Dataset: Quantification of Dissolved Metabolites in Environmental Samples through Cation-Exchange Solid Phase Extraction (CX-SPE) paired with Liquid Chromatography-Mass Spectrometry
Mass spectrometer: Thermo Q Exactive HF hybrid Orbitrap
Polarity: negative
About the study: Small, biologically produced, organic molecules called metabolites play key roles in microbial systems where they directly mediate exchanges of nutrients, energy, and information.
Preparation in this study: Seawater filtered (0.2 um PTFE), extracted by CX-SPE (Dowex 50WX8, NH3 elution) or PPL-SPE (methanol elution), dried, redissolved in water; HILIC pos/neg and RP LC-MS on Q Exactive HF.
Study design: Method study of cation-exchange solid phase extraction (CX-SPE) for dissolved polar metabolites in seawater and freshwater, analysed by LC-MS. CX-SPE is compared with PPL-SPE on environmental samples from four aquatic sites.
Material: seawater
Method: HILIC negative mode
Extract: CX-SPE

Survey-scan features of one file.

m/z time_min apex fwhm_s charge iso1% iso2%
143.965 2.89 1.9e5 9 - - -
136.862 2.89 1.9e5 11 - - -
204.034 2.89 1.7e5 26 - - -
340.989 2.89 1.2e5 11 - - -
539.021 2.89 8.7e4 9 - - -
229.063 2.89 8.4e4 9 - - -
378.146 2.89 7.1e4 15 - - -
88.039 2.89 5.7e4 26 - - -
100.985 2.91 3.6e5 207 - - -
122.962 2.91 3.1e5 9 - - -
61.017 2.91 2.5e5 7 - - -
216.831 2.91 2.2e5 8 - - -
346.872 2.91 2.1e5 12 - - -
97.947 2.91 2.1e5 8 - - -
105.935 2.91 1.8e5 7 - - -
303.766 2.91 1.3e5 6 - - -
282.936 2.91 1.2e5 4 - - -
294.800 2.91 1.2e5 4 - - -
305.764 2.91 7.8e4 4 - - -
115.932 2.91 7.7e4 10 - - -
125.899 2.92 4.2e5 10 - - -
284.268 2.92 3.8e5 294 - - -
134.864 2.92 3.5e5 7 - - -
123.950 2.92 2.7e5 7 - - -
528.007 2.92 2.7e5 10 - - -
354.029 2.92 2.3e5 6 - - -
207.865 2.92 2.3e5 6 - - -
428.838 2.92 1.9e5 6 - - -
540.015 2.92 1.8e5 8 - - -
426.840 2.92 1.8e5 7 - - -
527.982 2.92 1.5e5 10 - - -
339.201 2.92 1.5e5 15 - - -
201.012 2.92 1.4e5 11 - - -
127.896 2.92 1.3e5 14 - - -
272.834 2.92 1.3e5 4 - - -
292.803 2.92 1.1e5 4 - - -
175.924 2.92 1.1e5 13 - - -
61.027 2.92 9.9e4 21 - - -
437.803 2.92 9.9e4 7 - - -
351.055 2.92 7.2e4 9 - - -
